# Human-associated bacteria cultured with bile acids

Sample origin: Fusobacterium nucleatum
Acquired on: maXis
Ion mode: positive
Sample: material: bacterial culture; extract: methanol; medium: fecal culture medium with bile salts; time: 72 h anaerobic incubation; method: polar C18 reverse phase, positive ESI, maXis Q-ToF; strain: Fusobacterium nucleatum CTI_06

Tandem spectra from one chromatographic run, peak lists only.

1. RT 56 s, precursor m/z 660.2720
Peak m/z,abundance
97.029,105
115.039,27
132.101,45
133.049,54
200.127,171
210.111,82
211.059,139
218.138,88
228.123,141
229.074,47
246.133,1000
247.137,98
264.146,75
342.161,31
360.159,65
378.176,105
510.215,35
642.256,38

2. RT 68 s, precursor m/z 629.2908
Peak m/z,abundance
127.085,121
155.084,119
157.098,166
166.087,109
171.083,156
185.093,201
197.128,111
202.117,111
224.113,175
275.111,181
281.134,154
331.159,353
337.145,142
366.183,135
388.179,195
479.167,111
501.231,1000
502.233,177

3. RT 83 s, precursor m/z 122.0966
Peak m/z,abundance
77.037,465
78.039,43
79.053,879
79.986,46
80.048,45
95.049,104
96.997,58
97.075,41
103.053,548
104.057,179
104.887,65
105.043,93
105.070,1000
106.049,40
106.071,124
107.060,82

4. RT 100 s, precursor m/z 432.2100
Peak m/z,abundance
131.050,80
143.080,68
143.117,101
155.083,66
166.086,114
178.088,102
216.106,90
220.095,67
232.099,125
234.113,618
235.113,112
245.104,84
280.119,1000
281.125,140
318.128,84
366.155,83
408.672,63
412.162,79

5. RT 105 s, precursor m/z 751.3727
Peak m/z,abundance
128.072,122
129.116,122
212.098,201
226.083,109
244.165,184
283.105,169
301.197,129
302.185,116
306.131,124
308.947,107
375.994,107
443.203,139
469.263,105
478.001,169
550.512,118
561.622,116
578.058,124
751.368,1000

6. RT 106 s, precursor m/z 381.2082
Peak m/z,abundance
84.082,81
97.026,79
136.079,157
153.074,84
155.083,154
184.010,81
213.124,122
219.982,98
232.124,98
234.060,95
246.925,79
252.073,1000
267.086,89
286.151,79
317.102,78
355.232,97
365.120,103
366.143,76

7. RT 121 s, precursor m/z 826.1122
Peak m/z,abundance
188.068,364
189.074,134
204.085,66
205.096,81
280.097,64
357.175,58
507.890,54
521.005,52
540.011,54
556.206,66
593.718,56
598.182,52
606.035,84
621.951,98
622.029,1000
622.100,71
623.039,62
643.143,53

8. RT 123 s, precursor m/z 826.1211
Peak m/z,abundance
145.052,31
146.058,47
168.067,32
188.071,464
189.078,81
205.097,129
227.229,32
262.104,40
264.137,36
280.114,33
308.106,31
431.186,35
455.080,34
529.253,33
557.968,42
597.577,31
622.026,1000
623.037,60

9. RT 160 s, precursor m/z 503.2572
Peak m/z,abundance
86.097,83
129.102,116
146.063,99
159.091,124
183.150,161
185.093,57
188.071,1000
189.074,164
205.096,385
211.144,129
222.122,55
240.134,238
279.152,62
316.132,72
318.182,74
359.192,67
371.178,59
442.232,57

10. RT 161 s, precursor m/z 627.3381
Peak m/z,abundance
86.095,179
110.074,103
120.080,122
136.075,450
185.165,380
213.160,609
217.135,310
233.126,119
245.131,279
261.126,110
270.120,198
337.227,171
365.214,154
439.732,135
502.304,132
521.260,134
624.031,1000
625.037,189

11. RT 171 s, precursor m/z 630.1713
Peak m/z,abundance
85.028,58
129.054,62
219.020,67
286.179,51
301.064,50
303.086,1000
304.091,175
325.075,183
331.069,103
331.103,319
360.194,46
401.081,51
419.058,68
476.117,474
483.104,59
485.127,51
487.131,55
503.086,58

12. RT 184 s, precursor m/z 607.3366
Peak m/z,abundance
133.063,65
136.074,140
213.086,79
213.162,185
227.099,73
230.115,1000
231.119,108
269.179,56
290.153,55
296.932,59
337.227,81
342.184,68
365.221,170
399.204,101
450.323,53
515.140,55
581.345,78
594.324,103

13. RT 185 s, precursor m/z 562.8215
Peak m/z,abundance
84.042,347
86.098,344
120.079,631
171.150,916
199.107,303
199.144,450
217.136,675
227.101,766
229.119,538
245.128,341
292.163,403
326.168,312
342.183,547
344.182,1000
455.271,378
456.268,456
472.295,394
555.332,319

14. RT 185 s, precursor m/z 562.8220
Peak m/z,abundance
120.083,297
167.116,168
171.148,811
199.109,269
199.146,397
209.093,201
214.137,159
227.104,698
229.121,267
292.166,311
326.170,375
342.179,269
344.182,1000
425.214,161
427.275,231
455.265,419
456.268,266
473.307,201

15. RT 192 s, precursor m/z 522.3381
Peak m/z,abundance
130.050,338
147.075,396
150.089,119
152.977,124
183.151,302
185.062,131
211.146,246
243.130,192
251.150,1000
254.943,156
318.109,168
336.724,163
364.237,389
376.191,141
385.883,122
393.200,163
393.285,148
421.277,185

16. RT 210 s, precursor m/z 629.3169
Peak m/z,abundance
84.043,86
86.095,99
120.084,233
132.100,96
136.076,1000
137.077,82
197.132,120
199.110,114
207.113,151
235.111,286
242.142,84
262.131,81
267.115,82
283.137,124
318.238,97
382.175,140
386.204,91
495.249,92

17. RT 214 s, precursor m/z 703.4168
Peak m/z,abundance
86.097,1000
87.098,212
136.075,369
181.095,252
183.144,217
199.179,258
227.179,515
231.171,626
232.166,175
258.106,201
292.128,483
293.136,219
390.239,351
512.294,157
619.339,168
620.360,173
644.013,258
647.336,235

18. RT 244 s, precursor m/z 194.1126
Peak m/z,abundance
87.047,96
91.053,92
93.068,125
98.932,74
106.983,68
107.049,560
109.075,79
114.968,74
115.962,73
133.009,71
135.045,1000
147.046,89
150.061,91
164.913,101
165.055,71
180.905,71
188.926,66
194.114,76

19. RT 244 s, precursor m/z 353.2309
Peak m/z,abundance
118.984,77
131.002,62
132.962,63
144.085,78
156.996,66
161.133,87
207.935,68
225.080,87
243.945,62
244.898,72
247.928,74
247.995,95
252.123,97
256.948,83
279.973,66
285.197,63
337.251,63
353.229,1000

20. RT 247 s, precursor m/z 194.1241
Peak m/z,abundance
85.046,47
90.906,44
99.989,71
107.048,464
109.924,63
114.970,71
135.043,1000
136.048,142
136.088,54
149.021,70
151.944,79
158.925,65
165.077,73
167.914,43
170.920,57
174.906,82
186.927,38

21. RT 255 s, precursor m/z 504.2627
Peak m/z,abundance
172.033,21
195.007,24
204.887,21
211.132,26
216.865,21
219.153,20
257.072,25
285.882,24
322.001,24
344.891,23
424.262,32
440.850,23
460.229,26
460.276,38
468.239,34
486.254,179
487.252,46
504.263,1000

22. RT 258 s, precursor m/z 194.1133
Peak m/z,abundance
92.901,81
101.962,53
103.055,78
107.048,1000
116.956,66
119.050,147
122.062,84
125.970,63
135.044,959
136.048,66
149.109,95
150.066,78
150.088,73
165.021,68
170.914,74
174.909,97
180.911,71
181.923,57

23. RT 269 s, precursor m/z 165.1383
Peak m/z,abundance
84.959,1000
89.939,64
92.027,93
96.080,171
102.977,126
103.023,60
103.056,85
107.029,109
107.056,50
109.103,97
118.918,62
143.974,110
143.998,116

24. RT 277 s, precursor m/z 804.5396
Peak m/z,abundance
129.104,780
130.050,912
169.141,676
183.148,603
281.091,750
284.181,721
289.026,603
303.849,824
368.448,647
472.775,1000
524.477,824
568.862,691
584.693,647
591.188,691
596.874,765
678.817,618
681.730,765
750.016,647

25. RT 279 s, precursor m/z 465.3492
Peak m/z,abundance
86.981,100
99.992,161
119.083,153
184.074,1000
184.877,94
185.083,97
227.038,111
227.879,97
246.883,122
250.182,103
263.961,111
339.274,119
361.010,103
361.430,153
367.040,97
399.986,100
420.187,114
430.995,119

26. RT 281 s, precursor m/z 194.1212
Peak m/z,abundance
80.993,95
91.052,58
107.049,697
113.943,62
117.033,59
118.919,58
118.974,79
124.994,50
132.974,69
133.944,54
134.890,50
135.045,1000
136.048,113
152.869,71
163.025,52
168.917,72
188.964,52
189.044,58

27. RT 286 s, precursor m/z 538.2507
Peak m/z,abundance
184.072,173
184.111,72
235.010,68
241.896,82
261.198,80
297.895,96
299.100,64
402.138,96
412.231,98
427.760,72
438.978,80
483.231,80
501.089,69
501.116,71
502.239,73
520.239,317
521.243,147
538.250,1000

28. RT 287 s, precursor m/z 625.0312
Peak m/z,abundance
393.971,32
413.978,22
455.989,21
475.994,39
477.990,51
540.007,146
558.018,50
622.029,1000
623.032,185

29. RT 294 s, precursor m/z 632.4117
Peak m/z,abundance
337.251,24
355.263,1000
356.267,281
357.276,23
373.273,235
374.279,58
401.252,27
410.256,34
410.759,28
428.770,22
429.231,22
431.278,96
437.276,24
447.242,120
448.241,34
465.253,286
466.259,65
483.262,53

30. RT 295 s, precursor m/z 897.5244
Peak m/z,abundance
355.266,103
396.270,33
431.274,168
432.277,53
453.259,215
454.244,40
489.235,1000
490.238,224
491.230,288
493.243,33
505.611,33
570.194,30
651.382,49
664.866,31
855.531,71
856.539,60
861.565,37
863.521,39

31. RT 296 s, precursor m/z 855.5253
Peak m/z,abundance
355.264,93
356.268,73
373.273,81
374.280,48
415.303,42
431.274,47
447.248,458
448.244,87
453.260,57
465.251,688
466.246,60
467.254,89
483.257,269
485.221,39
485.269,45
651.385,63
684.053,38
855.523,1000

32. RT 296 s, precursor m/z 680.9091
Peak m/z,abundance
337.252,133
355.263,1000
356.267,289
357.266,110
358.677,55
373.271,421
374.275,65
410.258,80
437.275,107
437.777,86
447.246,57
465.253,64
483.261,106
545.228,61
632.417,99
632.906,103
651.883,67
652.412,60

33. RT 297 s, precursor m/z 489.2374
Peak m/z,abundance
80.949,245
82.946,195
129.890,109
211.153,136
237.163,105
293.958,103
331.060,102
337.245,151
411.224,153
416.253,107
431.273,423
432.279,297
447.243,1000
453.260,379
456.245,165
457.247,199
465.253,609
483.268,531

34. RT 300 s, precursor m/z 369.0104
Peak m/z,abundance
83.084,98
91.052,91
129.054,107
157.091,86
185.135,88
196.102,84
199.038,86
199.150,165
207.149,86
227.175,105
228.938,103
245.148,127
255.168,184
289.981,94
305.080,115
322.875,88
355.263,1000
367.157,91

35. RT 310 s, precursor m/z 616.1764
Peak m/z,abundance
194.965,243
231.946,311
234.841,237
304.963,254
332.100,350
393.970,345
413.978,311
414.024,277
426.993,243
436.982,305
455.990,486
475.993,689
498.997,328
540.003,537
557.161,559
558.019,311
579.369,249
616.181,1000

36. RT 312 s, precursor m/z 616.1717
Peak m/z,abundance
151.006,134
288.927,190
290.925,134
301.017,136
381.820,154
384.922,128
416.044,145
429.849,148
431.277,181
435.007,136
477.997,353
534.838,157
540.005,356
557.156,326
558.028,172
558.183,246
559.191,136
616.177,1000

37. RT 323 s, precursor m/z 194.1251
Peak m/z,abundance
76.923,83
79.054,164
92.898,101
107.048,1000
107.934,103
107.957,97
113.961,52
125.941,115
134.060,115
134.935,74
135.045,881
136.045,317
136.932,139
151.979,128
162.949,112
169.136,128
170.917,72
177.969,81

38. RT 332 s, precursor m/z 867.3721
Peak m/z,abundance
127.848,76
140.063,55
240.178,57
243.048,90
259.070,65
398.030,58
434.283,65
453.165,1000
454.177,230
455.165,144
481.039,57
495.234,68
503.006,58
509.567,58
565.064,58
627.888,66
752.997,57
828.489,80

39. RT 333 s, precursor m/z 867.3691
Peak m/z,abundance
240.880,96
248.104,110
251.161,134
268.952,117
355.000,108
378.953,127
453.165,1000
454.169,258
454.828,134
538.763,120
600.085,96
641.823,129
647.922,105
651.977,108
690.109,115
761.933,139
777.001,108
786.131,112

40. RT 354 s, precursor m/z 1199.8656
Peak m/z,abundance
415.282,1000
416.286,262
417.289,43
433.293,156
434.296,39
807.575,257
808.577,125
809.580,40

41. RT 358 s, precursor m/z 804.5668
Peak m/z,abundance
357.281,83
358.281,23
413.266,26
415.282,1000
416.286,176
433.293,150
434.297,29
608.421,42
608.922,44

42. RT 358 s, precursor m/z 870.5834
Peak m/z,abundance
82.944,56
149.128,63
173.023,53
216.072,74
263.236,65
306.270,42
337.274,1000
338.277,290
339.279,52
357.278,74
460.281,281
461.288,66
474.241,72
475.236,79
475.792,75
476.237,36
478.293,802
479.298,183

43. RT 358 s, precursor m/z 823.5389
Peak m/z,abundance
357.276,78
358.275,120
415.284,110
429.193,62
431.251,317
432.266,149
433.213,68
437.198,215
437.270,70
449.256,419
450.260,138
467.266,328
588.870,62
610.387,74
627.886,81
628.396,68
807.551,68
823.540,1000

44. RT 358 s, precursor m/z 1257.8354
Peak m/z,abundance
473.241,1000
474.244,277
475.239,447
476.242,91
670.391,31
829.557,30
830.563,21
865.530,95
866.538,35
867.533,30

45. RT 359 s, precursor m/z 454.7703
Peak m/z,abundance
135.116,61
161.132,50
207.137,52
247.171,47
337.211,42
337.273,56
357.282,468
358.280,108
395.221,59
412.279,52
413.239,46
415.283,1000
416.287,85
431.251,121
433.290,364
434.293,49
436.239,47
449.262,107

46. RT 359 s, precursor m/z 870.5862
Peak m/z,abundance
245.225,53
263.236,67
306.279,105
307.292,46
337.277,1000
338.275,200
357.283,52
437.263,66
460.285,201
461.290,85
473.251,56
474.251,135
475.243,166
475.796,89
476.247,83
478.294,836
479.301,213
488.184,48

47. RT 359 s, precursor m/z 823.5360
Peak m/z,abundance
83.083,45
415.207,43
415.283,54
431.249,155
433.256,55
433.306,44
437.191,112
437.253,61
449.252,113
467.271,107
471.165,45
489.255,46
627.401,94
627.892,97
629.325,51
722.823,46
784.907,46
823.542,1000

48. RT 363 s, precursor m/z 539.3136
Peak m/z,abundance
86.095,72
104.107,381
146.981,109
181.031,20
184.071,34
318.125,20
337.276,100
341.062,25
394.073,27
439.226,34
473.194,56
483.248,1000
484.256,149
493.217,25
502.329,30
510.276,28
539.313,25

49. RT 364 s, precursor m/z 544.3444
Peak m/z,abundance
90.947,104
100.079,95
104.107,1000
146.982,360
161.139,100
184.076,315
185.089,74
337.271,251
338.276,103
362.162,74
388.003,73
429.114,91
447.024,85
449.066,68
483.248,997
484.259,202
496.980,80
526.329,88

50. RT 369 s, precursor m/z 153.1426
Peak m/z,abundance
92.902,46
96.042,78
96.078,152
97.072,76
99.090,69
102.938,87
107.962,85
118.927,80
124.023,74
127.089,126
153.139,1000

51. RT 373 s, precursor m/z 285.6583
Peak m/z,abundance
80.949,605
104.105,1000
105.069,490
105.113,702
120.006,365
127.887,384
130.029,461
148.962,384
165.095,404
212.948,375
218.871,375
241.983,471
242.107,461
243.139,798
244.147,663
256.030,529
273.014,404
283.296,481

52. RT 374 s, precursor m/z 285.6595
Peak m/z,abundance
79.052,603
81.068,518
86.097,603
148.038,494
174.147,651
184.075,1000
188.867,626
199.108,542
207.044,422
213.114,603
227.017,747
227.147,470
228.027,590
228.155,482
239.854,434
252.228,494
257.110,482
267.077,832

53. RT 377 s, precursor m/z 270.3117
Peak m/z,abundance
81.069,50
107.090,97
116.986,51
134.887,53
137.132,84
147.009,59
157.986,62
163.101,55
185.033,70
186.219,240
187.224,65
188.925,83
190.900,65
198.945,51
213.961,72
224.938,59
248.086,55
270.315,1000

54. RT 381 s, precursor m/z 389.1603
Peak m/z,abundance
91.053,226
211.024,515
229.039,602
236.124,77
247.043,1000
248.048,272
249.053,146
253.075,77
269.008,72
273.011,101
287.059,442
288.053,175
305.066,341
307.046,77
323.080,393
324.087,78
325.053,91
364.246,78

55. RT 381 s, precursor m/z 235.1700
Peak m/z,abundance
100.990,82
109.064,107
135.076,89
151.051,77
151.940,77
163.079,82
167.914,238
169.945,97
179.109,397
180.105,134
185.931,79
192.161,92
201.925,82
206.979,74
213.928,92
221.767,60
223.042,72
235.171,1000

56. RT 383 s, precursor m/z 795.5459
Peak m/z,abundance
82.076,99
96.081,127
132.988,94
142.947,89
164.927,127
186.078,104
200.855,102
231.008,117
235.837,140
246.859,99
260.137,107
291.026,102
321.861,122
454.179,89
527.241,99
540.024,150
554.218,124
795.544,1000

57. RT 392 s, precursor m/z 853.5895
Peak m/z,abundance
164.160,112
184.072,87
184.881,85
186.123,106
231.011,83
240.958,93
276.991,116
314.910,87
333.288,100
363.840,127
464.113,93
671.609,158
672.599,85
754.391,129
762.018,79
794.617,122
851.560,100
853.584,1000

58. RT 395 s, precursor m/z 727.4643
Peak m/z,abundance
86.095,106
175.148,94
178.151,123
184.072,414
252.871,131
272.917,91
296.160,112
335.660,94
350.742,85
365.113,133
405.195,87
475.370,91
495.158,91
542.496,135
593.941,87
611.851,108
665.033,91
727.461,1000

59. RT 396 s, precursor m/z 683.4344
Peak m/z,abundance
86.095,116
109.066,70
149.045,106
164.917,92
184.889,78
185.076,82
205.085,89
219.069,82
348.842,73
357.922,80
361.159,125
369.247,82
398.985,73
487.279,113
527.208,72
679.466,73
681.398,78
683.435,1000

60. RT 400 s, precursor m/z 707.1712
Peak m/z,abundance
86.094,30
141.164,30
184.044,37
184.073,1000
184.213,42
185.074,174
186.032,34
186.077,37
224.077,37
295.146,42
336.942,49
341.156,32
343.132,34
360.036,36
437.005,30
575.935,40
577.515,31
707.172,333

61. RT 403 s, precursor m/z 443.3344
Peak m/z,abundance
109.103,91
115.962,106
162.907,74
191.941,84
226.133,63
242.097,120
250.076,55
258.081,68
283.269,51
285.014,86
292.245,61
303.176,84
310.255,93
440.422,76
441.327,65
443.334,1000

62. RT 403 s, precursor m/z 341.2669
Peak m/z,abundance
79.056,105
81.070,173
82.072,102
83.085,185
85.097,178
93.069,112
95.052,112
95.089,285
97.065,221
97.101,155
98.102,175
100.075,246
107.087,203
218.928,109
243.030,114
269.158,132
298.288,159
341.266,1000

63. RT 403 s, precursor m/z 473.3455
Peak m/z,abundance
97.095,82
98.980,64
132.100,67
139.052,94
151.147,66
181.032,89
184.024,87
200.954,145
213.050,123
213.239,72
251.045,260
289.095,109
307.108,432
311.290,97
363.178,435
419.234,119
439.147,66
473.343,1000

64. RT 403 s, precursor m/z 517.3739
Peak m/z,abundance
87.056,120
184.888,83
187.142,93
223.067,108
229.021,97
240.890,72
325.911,93
343.227,91
355.324,93
367.190,91
390.277,99
443.258,89
457.233,70
458.106,87
459.247,79
504.357,114
515.186,70
517.371,1000

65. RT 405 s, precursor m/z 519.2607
Peak m/z,abundance
90.973,101
163.085,142
169.006,94
184.074,438
184.886,79
193.088,130
214.055,99
253.267,117
254.875,85
259.053,94
314.156,83
337.819,110
352.256,101
353.093,85
363.174,83
364.175,99
517.374,259
519.262,1000

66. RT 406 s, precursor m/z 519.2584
Peak m/z,abundance
117.960,62
125.002,78
184.074,583
185.073,62
195.067,86
225.954,85
251.048,65
317.209,104
347.185,65
349.113,62
360.327,65
361.758,62
363.185,75
417.309,94
453.284,86
459.245,85
517.376,252
519.265,1000

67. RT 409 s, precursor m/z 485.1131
Peak m/z,abundance
90.977,41
146.059,47
158.973,50
184.072,43
184.788,46
194.997,42
216.106,45
216.919,44
223.063,44
225.047,83
264.266,42
282.287,49
297.040,49
315.205,81
332.215,49
453.258,82
455.294,60
485.111,1000

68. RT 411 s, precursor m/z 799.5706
Peak m/z,abundance
158.963,43
184.073,1000
230.169,46
241.188,51
258.829,40
284.824,39
337.255,100
338.262,52
343.227,74
355.265,742
356.054,44
356.269,209
373.277,346
376.957,43
519.253,39
691.507,62
727.532,60
728.522,62

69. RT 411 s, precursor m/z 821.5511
Peak m/z,abundance
104.106,69
184.073,1000
185.073,130
191.129,34
229.066,33
229.088,31
320.875,26
407.775,33
410.071,25
447.118,30
483.169,26
577.589,29
672.396,25
782.933,24
817.572,28
817.701,24
818.672,45
821.553,429

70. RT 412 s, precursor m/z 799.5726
Peak m/z,abundance
86.095,51
133.107,26
151.150,24
159.122,27
184.073,832
213.164,33
226.954,41
245.153,58
355.262,1000
356.270,283
373.272,80
374.282,41
620.599,27
661.623,27
680.395,24
709.508,25
728.549,34
746.542,38

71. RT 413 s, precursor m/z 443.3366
Peak m/z,abundance
79.053,75
128.953,77
154.119,83
184.891,156
200.030,91
211.055,95
215.104,91
222.909,87
237.009,77
243.092,87
260.993,99
305.241,83
310.302,87
341.154,81
361.241,77
400.159,99
408.326,101
443.334,1000

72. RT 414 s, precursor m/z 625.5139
Peak m/z,abundance
270.207,24
289.943,21
311.292,27
331.953,22
351.961,31
353.953,23
393.969,60
413.975,37
475.992,62
477.993,61
540.007,168
541.012,61
558.020,82
559.020,25
622.029,1000
623.028,289

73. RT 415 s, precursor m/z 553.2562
Peak m/z,abundance
198.977,60
227.050,42
227.202,56
229.050,45
280.901,52
298.347,42
305.180,46
307.151,51
405.176,45
419.144,58
419.181,73
442.210,42
487.829,57
550.628,155
550.854,40
551.368,57
551.633,192
553.254,1000

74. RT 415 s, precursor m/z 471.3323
Peak m/z,abundance
80.946,112
81.071,78
120.082,65
126.092,93
142.078,67
153.041,62
176.039,81
194.089,72
194.982,83
236.126,62
239.040,81
240.239,121
338.004,70
397.271,64
426.271,113
430.286,86
469.305,83
471.329,1000

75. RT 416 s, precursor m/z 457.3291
Peak m/z,abundance
184.075,45
184.890,116
190.904,48
199.107,70
241.056,59
275.128,66
291.120,43
325.211,69
326.215,47
357.286,60
375.320,60
401.353,76
415.276,52
418.217,53
433.293,64
454.323,51
455.324,46
457.328,1000

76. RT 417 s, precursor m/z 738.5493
Peak m/z,abundance
85.100,20
184.073,117
185.080,21
186.082,23
264.930,22
285.820,22
342.868,17
349.231,17
359.238,22
385.187,23
437.260,17
484.332,19
505.357,21
577.512,20
587.117,21
691.509,17
735.538,17
738.549,1000

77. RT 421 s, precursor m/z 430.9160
Peak m/z,abundance
80.947,86
90.976,704
135.007,113
155.068,78
156.134,146
158.965,1000
169.120,78
181.051,96
204.057,92
213.110,99
226.958,214
244.088,78
281.106,72
373.319,94
383.269,82
428.254,107
428.306,242
429.305,129
